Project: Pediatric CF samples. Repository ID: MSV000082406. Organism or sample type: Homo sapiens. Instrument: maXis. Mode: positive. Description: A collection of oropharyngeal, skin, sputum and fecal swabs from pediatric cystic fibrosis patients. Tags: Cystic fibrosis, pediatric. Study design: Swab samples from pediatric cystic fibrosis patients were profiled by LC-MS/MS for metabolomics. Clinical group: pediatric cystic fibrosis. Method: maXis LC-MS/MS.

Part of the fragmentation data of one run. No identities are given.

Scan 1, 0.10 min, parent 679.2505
top [>50%] at m/z 365.1337.
high [20-50%] at m/z 337.1044.
mid [5-20%] at m/z 338.1087 366.1386.

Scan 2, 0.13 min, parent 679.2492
top [>50%] at m/z 337.1031 365.1346.
high [20-50%] at m/z 366.1389.
mid [5-20%] at m/z 338.1039.

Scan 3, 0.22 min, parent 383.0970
top [>50%] at m/z 105.0334 149.0589 199.0446.
mid [5-20%] at m/z 163.0273 189.0388 200.0484 207.0483 225.0584 235.0448 333.2545.

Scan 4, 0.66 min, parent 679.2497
top [>50%] at m/z 337.1042 365.1345.
mid [5-20%] at m/z 338.1050 366.1384.
low [<5%] at m/z 367.1408.

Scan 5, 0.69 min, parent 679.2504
top [>50%] at m/z 365.1352.
high [20-50%] at m/z 337.1027.
mid [5-20%] at m/z 366.1397.
low [<5%] at m/z 338.1082.

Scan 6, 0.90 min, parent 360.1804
top [>50%] at m/z 105.0341.
high [20-50%] at m/z 163.0735.
mid [5-20%] at m/z 106.0367 164.0811.
low [<5%] at m/z 77.0401.

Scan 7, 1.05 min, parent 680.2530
top [>50%] at m/z 365.1348.
high [20-50%] at m/z 337.1045 366.1385.
mid [5-20%] at m/z 338.1017.

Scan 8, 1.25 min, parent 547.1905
top [>50%] at m/z 337.1036.
high [20-50%] at m/z 338.1062.
mid [5-20%] at m/z 233.0819.
low [<5%] at m/z 234.0797 365.1432 384.8541.

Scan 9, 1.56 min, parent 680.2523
top [>50%] at m/z 365.1339.
high [20-50%] at m/z 337.1074.
mid [5-20%] at m/z 338.1079 366.1419.

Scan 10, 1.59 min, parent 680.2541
top [>50%] at m/z 337.1004 365.1345.
mid [5-20%] at m/z 338.1040 366.1361.
low [<5%] at m/z 339.0998.

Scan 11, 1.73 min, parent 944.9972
top [>50%] at m/z 233.0780 337.1020 583.3497 763.7757 817.6951 830.8489.
high [20-50%] at m/z 544.7403 629.8262 942.5581 943.2312.

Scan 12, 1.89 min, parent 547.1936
top [>50%] at m/z 337.1038.
high [20-50%] at m/z 338.1064.
mid [5-20%] at m/z 137.9798 233.0787 393.9745.
low [<5%] at m/z 344.9580 365.1437 407.0429 500.9341.

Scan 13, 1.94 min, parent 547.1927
top [>50%] at m/z 337.1047.
high [20-50%] at m/z 338.1071.
mid [5-20%] at m/z 225.0612 233.0800 234.0806 235.0777 270.9260 337.1964 449.8700 528.9014.

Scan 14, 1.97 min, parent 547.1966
top [>50%] at m/z 337.1035.
high [20-50%] at m/z 233.0763.
mid [5-20%] at m/z 222.9020 327.0101 338.1123.
low [<5%] at m/z 106.0368 199.0831 378.8521 410.3313 425.0399.

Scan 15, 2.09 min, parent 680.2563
top [>50%] at m/z 337.1025 365.1346.
high [20-50%] at m/z 366.1368.
mid [5-20%] at m/z 338.1098.
low [<5%] at m/z 339.1038.

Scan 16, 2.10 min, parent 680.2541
top [>50%] at m/z 365.1335.
high [20-50%] at m/z 337.1029 366.1378.
mid [5-20%] at m/z 338.1047.

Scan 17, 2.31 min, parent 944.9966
top [>50%] at m/z 337.1047 945.0015.
high [20-50%] at m/z 129.0527 458.4499 512.9360 660.5844 720.9367 820.6280 883.9430 926.8167.

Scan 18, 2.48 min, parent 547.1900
top [>50%] at m/z 337.1027.
high [20-50%] at m/z 233.0803.
mid [5-20%] at m/z 105.0341 267.0147 338.1115 420.0291.
low [<5%] at m/z 183.1027 339.1204 371.0439 408.0526.

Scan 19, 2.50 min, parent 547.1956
top [>50%] at m/z 337.1023.
mid [5-20%] at m/z 115.9597 215.0220 233.0728 338.1126 504.9038.
low [<5%] at m/z 164.9134 335.0307 351.1375.

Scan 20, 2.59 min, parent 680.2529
top [>50%] at m/z 365.1366.
high [20-50%] at m/z 337.1035 366.1372.
mid [5-20%] at m/z 338.1080.
low [<5%] at m/z 367.1449.

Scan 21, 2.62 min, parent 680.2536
top [>50%] at m/z 365.1343.
high [20-50%] at m/z 337.1036 366.1392.
mid [5-20%] at m/z 338.1064.

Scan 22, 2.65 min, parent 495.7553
top [>50%] at m/z 337.1028.
high [20-50%] at m/z 338.1091.
mid [5-20%] at m/z 127.1127 285.0652 319.9577 370.1066 416.1848 418.7202 438.4282 453.1582.

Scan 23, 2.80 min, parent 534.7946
top [>50%] at m/z 337.1023.
high [20-50%] at m/z 127.0889 155.0813 457.7617.
mid [5-20%] at m/z 252.1306 338.1009 349.1789 409.2275 458.7535 468.9522.

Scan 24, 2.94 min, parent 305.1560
top [>50%] at m/z 305.1563.
mid [5-20%] at m/z 109.0639 137.0589 168.0643 191.0617 197.0101 205.0743 215.0279 243.0700 257.0650.

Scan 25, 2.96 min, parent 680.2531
top [>50%] at m/z 365.1337.
high [20-50%] at m/z 337.1036 366.1395.
mid [5-20%] at m/z 338.1076.

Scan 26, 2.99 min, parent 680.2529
top [>50%] at m/z 337.1020 365.1340.
mid [5-20%] at m/z 338.1067 366.1373.

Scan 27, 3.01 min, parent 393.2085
top [>50%] at m/z 393.2093.
mid [5-20%] at m/z 95.0192 167.0673 181.0331 187.9415 207.9825 227.0206 231.1005 253.0810 333.0833.

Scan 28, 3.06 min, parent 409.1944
top [>50%] at m/z 391.1924 409.2004.
mid [5-20%] at m/z 131.0881 137.0591 153.0529 155.0205 199.0322 240.9970 391.2349 407.1812.

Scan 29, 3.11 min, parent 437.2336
top [>50%] at m/z 437.2365.
mid [5-20%] at m/z 133.0622 177.0045 183.0327 215.0273 219.0461 249.1096 251.1232 287.0899 335.1718.

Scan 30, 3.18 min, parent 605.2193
top [>50%] at m/z 605.2186.
high [20-50%] at m/z 365.1348.
mid [5-20%] at m/z 175.0742 261.1092 313.1097 337.1107 366.1261 386.0980 495.1492 575.1946.

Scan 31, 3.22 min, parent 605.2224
top [>50%] at m/z 181.0496 605.2176.
high [20-50%] at m/z 365.1308.
mid [5-20%] at m/z 137.0653 249.1142 293.0990 293.1383 337.1036 366.1353 590.1943.

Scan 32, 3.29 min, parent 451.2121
top [>50%] at m/z 451.2157.
high [20-50%] at m/z 393.2014.
mid [5-20%] at m/z 181.0538 209.0764 223.0919 237.0560 265.1467 267.1139 267.1606 303.0163.

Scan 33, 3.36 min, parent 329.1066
top [>50%] at m/z 149.0599.
high [20-50%] at m/z 105.0335.
mid [5-20%] at m/z 107.0513 214.0976 221.1120 231.1002 233.0923 259.0488 313.2023 327.1745.

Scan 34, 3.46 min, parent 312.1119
top [>50%] at m/z 149.0594.
high [20-50%] at m/z 105.0332.
mid [5-20%] at m/z 161.0303 187.0726 211.0713 219.1073 231.1016 233.0859 249.1119 250.1120.

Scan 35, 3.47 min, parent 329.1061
top [>50%] at m/z 149.0596.
high [20-50%] at m/z 105.0339.
mid [5-20%] at m/z 98.9732 158.9932 159.0799 167.0707 187.0763 231.0519 249.0613 249.1117.

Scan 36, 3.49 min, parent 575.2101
top [>50%] at m/z 337.1015 365.1376 575.2018.
high [20-50%] at m/z 181.0516 261.1082 366.1368.
mid [5-20%] at m/z 149.0606 320.1140 338.1043 387.1305.

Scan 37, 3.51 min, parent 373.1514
top [>50%] at m/z 231.0536.
high [20-50%] at m/z 105.0313 149.0584 195.0317 213.0457 215.0748 233.0869 249.0632.
mid [5-20%] at m/z 216.0764 217.0717.

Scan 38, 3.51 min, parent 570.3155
top [>50%] at m/z 570.3153.
high [20-50%] at m/z 249.1103.
mid [5-20%] at m/z 181.0500 219.1043 250.1106 253.1399 283.1551 337.1032.
low [<5%] at m/z 179.0674 400.1811.

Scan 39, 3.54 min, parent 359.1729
top [>50%] at m/z 105.0337 163.0755 181.0475.
mid [5-20%] at m/z 106.0378 137.0585 139.0724 189.1009 217.0794 227.0988 235.9937.

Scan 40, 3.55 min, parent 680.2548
top [>50%] at m/z 365.1347.
high [20-50%] at m/z 337.1040 366.1390.
mid [5-20%] at m/z 338.1058.

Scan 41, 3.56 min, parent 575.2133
top [>50%] at m/z 261.1076 337.1009 365.1328 575.2068.
high [20-50%] at m/z 338.1077.
mid [5-20%] at m/z 205.9358 250.1182 265.1367 366.1394 418.1334.

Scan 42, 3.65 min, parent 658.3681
top [>50%] at m/z 658.3706.
mid [5-20%] at m/z 123.0846 181.0446 182.0516 267.1545 283.0710 389.1025 439.0592 655.1940 656.1978.

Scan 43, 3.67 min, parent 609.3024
top [>50%] at m/z 267.1553.
high [20-50%] at m/z 365.1350.
mid [5-20%] at m/z 181.0482 268.1600 293.1359 295.1625 337.1035 366.1380.
low [<5%] at m/z 265.1369 269.1442.

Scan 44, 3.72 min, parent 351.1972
top [>50%] at m/z 114.0366 160.0417.
high [20-50%] at m/z 105.0357 173.0934 349.1592 349.1817.
mid [5-20%] at m/z 177.0524 188.0979 190.0948 243.0841.

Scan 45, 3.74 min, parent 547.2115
top [>50%] at m/z 337.1031 547.2119.
high [20-50%] at m/z 338.1091.
mid [5-20%] at m/z 137.0592 181.0477 233.0769 234.0823 291.1149 307.1535 365.1323.

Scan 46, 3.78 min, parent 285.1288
top [>50%] at m/z 229.0920.
high [20-50%] at m/z 155.0529 191.0723 211.0830 230.0923.
mid [5-20%] at m/z 109.1030 203.0788 215.0253 231.0885 247.1005.

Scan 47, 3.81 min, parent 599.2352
top [>50%] at m/z 181.0495.
high [20-50%] at m/z 283.1506 285.1243 337.1016 597.3348.
mid [5-20%] at m/z 116.0699 205.0788 212.1015 217.0873 420.2211.

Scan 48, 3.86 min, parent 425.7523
top [>50%] at m/z 133.0850 167.0708 177.1133.
high [20-50%] at m/z 102.0692 232.0641 239.0828 283.0782 295.1210 423.2038 424.1981.

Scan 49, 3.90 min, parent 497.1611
top [>50%] at m/z 497.1615.
high [20-50%] at m/z 307.1517.
mid [5-20%] at m/z 137.0615 151.0413 181.0498 213.0713 229.0949 255.0821 263.0742 495.2531.

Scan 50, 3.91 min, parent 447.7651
top [>50%] at m/z 133.0870.
high [20-50%] at m/z 89.0610 177.1131 261.1049.
mid [5-20%] at m/z 134.0893 145.0520 163.0721 263.0879 283.1716 351.0769.

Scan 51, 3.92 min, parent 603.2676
top [>50%] at m/z 263.0794 415.1629.
high [20-50%] at m/z 245.0681.
mid [5-20%] at m/z 227.0580 264.0824 281.0900 416.1661 433.1735.

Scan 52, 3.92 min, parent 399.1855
top [>50%] at m/z 211.0904 229.0909 247.1021.
high [20-50%] at m/z 230.0931.
mid [5-20%] at m/z 191.0752 193.0710 248.1024 249.1017 381.1745 399.1858.

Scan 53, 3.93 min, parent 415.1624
top [>50%] at m/z 227.0576 245.0685 263.0796.
mid [5-20%] at m/z 189.0416 209.0476 246.0723 264.0810 281.0929.
low [<5%] at m/z 171.0313.

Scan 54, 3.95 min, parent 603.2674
top [>50%] at m/z 263.0788 415.1625.
high [20-50%] at m/z 245.0682.
mid [5-20%] at m/z 227.0578 264.0826 281.0905 416.1663 433.1711.

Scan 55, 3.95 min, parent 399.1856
top [>50%] at m/z 211.0887 229.0911 247.1013.
high [20-50%] at m/z 230.0927.
mid [5-20%] at m/z 193.0707 231.0911 248.1039 249.0991 381.1759 399.1837.

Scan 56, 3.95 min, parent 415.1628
top [>50%] at m/z 245.0680 263.0793.
high [20-50%] at m/z 227.0595.
mid [5-20%] at m/z 153.0247 189.0411 209.0464 229.0903 246.0758 264.0801 281.0906.

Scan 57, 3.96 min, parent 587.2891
top [>50%] at m/z 399.1838.
high [20-50%] at m/z 263.0803 400.1872 401.1856.
mid [5-20%] at m/z 229.0921 245.0670 247.1027 248.1046 381.1767 415.1651.

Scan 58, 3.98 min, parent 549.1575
top [>50%] at m/z 337.1022 549.1528.
high [20-50%] at m/z 365.1331.
mid [5-20%] at m/z 181.0473 185.0817 220.0362 233.0783 337.1573 338.1092 366.1403.

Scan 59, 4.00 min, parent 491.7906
top [>50%] at m/z 133.0877 307.1502 309.1711.
high [20-50%] at m/z 155.1019 177.1096 181.0462 263.0746 273.0959 309.1306 311.1443.

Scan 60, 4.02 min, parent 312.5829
top [>50%] at m/z 105.0329 149.0586 181.0480.
mid [5-20%] at m/z 182.0506 215.0193 219.0173 229.0867 231.1106 237.0286 298.0326.

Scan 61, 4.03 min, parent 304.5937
top [>50%] at m/z 181.0487.
high [20-50%] at m/z 197.0137.
mid [5-20%] at m/z 105.0328 138.0363 215.0227 243.1093 247.0900 263.0748 267.0417 285.1140.

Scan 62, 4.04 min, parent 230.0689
top [>50%] at m/z 105.0336 149.0588.
high [20-50%] at m/z 197.0093 215.0224.
mid [5-20%] at m/z 106.0365 150.0634 160.9907 178.9995.
low [<5%] at m/z 202.0137.

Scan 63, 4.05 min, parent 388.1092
top [>50%] at m/z 181.0483 215.0213 285.0641.
high [20-50%] at m/z 105.0332 185.0800 267.0516 282.0821.
mid [5-20%] at m/z 149.0577 283.0905 299.0804.

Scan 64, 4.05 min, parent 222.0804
top [>50%] at m/z 199.0449.
high [20-50%] at m/z 105.0324 181.0335 200.0449 201.0410.
mid [5-20%] at m/z 149.0569 163.0228 165.0614 182.0376 183.0327.

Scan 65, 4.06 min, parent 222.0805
top [>50%] at m/z 199.0445.
high [20-50%] at m/z 105.0338 181.0340 200.0451.
mid [5-20%] at m/z 149.0609 163.0230 182.0299 183.0282 201.0427 207.0513.

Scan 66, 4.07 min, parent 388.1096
top [>50%] at m/z 105.0332 215.0228 267.0570 282.0832 285.0623.
high [20-50%] at m/z 149.0604 181.0462 230.0714 283.0808 371.0780.

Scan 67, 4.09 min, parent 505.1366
top [>50%] at m/z 215.0239 267.0527 285.0633 295.0473 313.0581.
high [20-50%] at m/z 197.0105 233.0752 249.0428 286.0648 295.1486.

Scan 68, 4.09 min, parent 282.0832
top [>50%] at m/z 215.0220.
high [20-50%] at m/z 105.0347 160.9910 197.0091 199.0435 200.0437 201.0413 267.0513.
mid [5-20%] at m/z 149.0581 181.0387.

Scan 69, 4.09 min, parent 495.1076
top [>50%] at m/z 151.0389.
high [20-50%] at m/z 185.0808 215.0214 267.0524 285.0674.
mid [5-20%] at m/z 125.0600 179.0051 181.0473 295.0774 303.0314.

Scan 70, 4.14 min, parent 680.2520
top [>50%] at m/z 365.1340.
high [20-50%] at m/z 337.1037 366.1366.
mid [5-20%] at m/z 338.1071.

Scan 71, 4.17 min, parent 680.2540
top [>50%] at m/z 365.1351.
high [20-50%] at m/z 337.1022 366.1355.
mid [5-20%] at m/z 338.1057.

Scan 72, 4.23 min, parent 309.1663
top [>50%] at m/z 209.0694.
high [20-50%] at m/z 155.0385 173.0470 191.0583.
mid [5-20%] at m/z 131.0814 174.0516 210.0749 227.0814 307.1848 309.1697.

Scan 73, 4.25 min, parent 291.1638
top [>50%] at m/z 193.0911.
mid [5-20%] at m/z 175.0812 177.0773 194.0939 195.0884 209.0680 231.1063 255.1455 273.1575.
low [<5%] at m/z 213.0969.

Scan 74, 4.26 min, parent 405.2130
top [>50%] at m/z 209.0676.
high [20-50%] at m/z 191.0577.
mid [5-20%] at m/z 155.0361 173.0467 181.0492 227.0798 307.1441.
low [<5%] at m/z 149.0615 248.1181.

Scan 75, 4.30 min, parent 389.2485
top [>50%] at m/z 389.2516.
mid [5-20%] at m/z 132.0874 138.0659 165.0962 191.0645 193.0854 193.1210 209.0688 254.0553 334.6627.

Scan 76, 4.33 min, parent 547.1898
top [>50%] at m/z 337.1037.
high [20-50%] at m/z 233.0774.
mid [5-20%] at m/z 338.1060.

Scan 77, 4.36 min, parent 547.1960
top [>50%] at m/z 337.1028.
high [20-50%] at m/z 233.0751 338.1078.
mid [5-20%] at m/z 149.0589.

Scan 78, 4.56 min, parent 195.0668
top [>50%] at m/z 107.0484.
high [20-50%] at m/z 183.0464.
mid [5-20%] at m/z 107.0837 135.0777 138.0947 143.0229 147.0339 175.0811 181.0142.
low [<5%] at m/z 136.0342.

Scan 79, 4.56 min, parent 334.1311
top [>50%] at m/z 107.0490 133.0645 149.0597.
high [20-50%] at m/z 105.0334.
mid [5-20%] at m/z 108.0522 150.0613 177.0566 221.0465 223.0772 239.0597.

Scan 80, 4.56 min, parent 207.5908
top [>50%] at m/z 107.0484.
high [20-50%] at m/z 183.0505.
mid [5-20%] at m/z 108.0523 126.0294 131.0367 135.0316 149.0224 178.9992 184.0471 203.0330.

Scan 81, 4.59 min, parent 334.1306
top [>50%] at m/z 149.0594.
mid [5-20%] at m/z 105.0332 107.0487 133.0655 150.0625.

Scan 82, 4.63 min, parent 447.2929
top [>50%] at m/z 447.2888.
mid [5-20%] at m/z 111.0782 121.1032 125.0951 135.0808 159.1192 235.1256 237.1232 334.9517 389.2564.

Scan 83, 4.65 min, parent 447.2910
top [>50%] at m/z 447.2889.
mid [5-20%] at m/z 117.0378 125.0985 171.1053 185.1386 189.1084 196.1041 227.1282 231.1011 362.1574.

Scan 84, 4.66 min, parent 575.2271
top [>50%] at m/z 365.1322.
high [20-50%] at m/z 337.0992 366.1354.
mid [5-20%] at m/z 185.1291 261.1076 263.1232 338.1094 367.1469 455.1568 573.3365.

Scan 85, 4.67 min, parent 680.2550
top [>50%] at m/z 337.1036 365.1343.
high [20-50%] at m/z 366.1376.
mid [5-20%] at m/z 338.1030.

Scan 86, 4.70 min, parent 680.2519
top [>50%] at m/z 365.1344.
high [20-50%] at m/z 337.1031 366.1381.
mid [5-20%] at m/z 338.1060.

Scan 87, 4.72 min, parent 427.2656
top [>50%] at m/z 427.2654.
mid [5-20%] at m/z 91.0558 125.0966 181.1237 211.0774 215.0715 231.0845 247.1062 345.0713 425.2126.

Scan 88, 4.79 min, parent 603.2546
top [>50%] at m/z 365.1350.
high [20-50%] at m/z 366.1386.
mid [5-20%] at m/z 261.1071.

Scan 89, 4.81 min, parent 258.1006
top [>50%] at m/z 105.0336.
high [20-50%] at m/z 106.0361 163.0750 215.0206.
mid [5-20%] at m/z 160.9908 164.0790 197.0092.

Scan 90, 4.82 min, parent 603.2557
top [>50%] at m/z 365.1345.
high [20-50%] at m/z 366.1373.
mid [5-20%] at m/z 261.1082.

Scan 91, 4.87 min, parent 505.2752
top [>50%] at m/z 261.1086 267.1554.
mid [5-20%] at m/z 145.1056 191.1102 254.0643 263.0818 265.1715 267.1207 268.1592 505.2730.

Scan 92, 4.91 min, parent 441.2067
top [>50%] at m/z 441.2085.
high [20-50%] at m/z 125.0953 211.0919 233.0833 247.1063 261.1103.
mid [5-20%] at m/z 163.0753 215.0188 231.1211 285.1170.

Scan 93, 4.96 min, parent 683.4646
top [>50%] at m/z 353.2274.
mid [5-20%] at m/z 354.2303 365.1335 366.1424 371.2250 387.2009.
low [<5%] at m/z 337.1039 369.1942 372.2279.

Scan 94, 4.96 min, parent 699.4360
top [>50%] at m/z 387.2036.
high [20-50%] at m/z 369.1962.
mid [5-20%] at m/z 163.0727 353.2249 367.2073 370.2005 388.2086 699.4291.
low [<5%] at m/z 366.1325 367.1746.

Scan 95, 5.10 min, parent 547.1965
top [>50%] at m/z 337.1028.
mid [5-20%] at m/z 233.0770 261.1052 338.1078.

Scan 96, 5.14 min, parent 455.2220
top [>50%] at m/z 229.0933 285.1171 455.2209.
high [20-50%] at m/z 211.0917 247.1002 267.1090.
mid [5-20%] at m/z 125.0959 245.1377 248.1014 286.1188.

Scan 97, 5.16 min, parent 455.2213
top [>50%] at m/z 211.0906 229.0909 247.0993 455.2207.
high [20-50%] at m/z 212.0818 231.0970 248.1020 267.1181 285.1185.
mid [5-20%] at m/z 97.1036.

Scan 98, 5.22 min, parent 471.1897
top [>50%] at m/z 227.0565 245.0674 263.0812 301.0947.
high [20-50%] at m/z 261.1082 283.0817 319.1071 471.1898.
mid [5-20%] at m/z 233.0775 281.1010.

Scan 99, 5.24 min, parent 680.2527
top [>50%] at m/z 365.1342.
high [20-50%] at m/z 337.1044 366.1391.
mid [5-20%] at m/z 338.1051.
low [<5%] at m/z 353.2285.

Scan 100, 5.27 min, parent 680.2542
top [>50%] at m/z 365.1347.
high [20-50%] at m/z 337.1028 366.1369.
mid [5-20%] at m/z 338.1069.
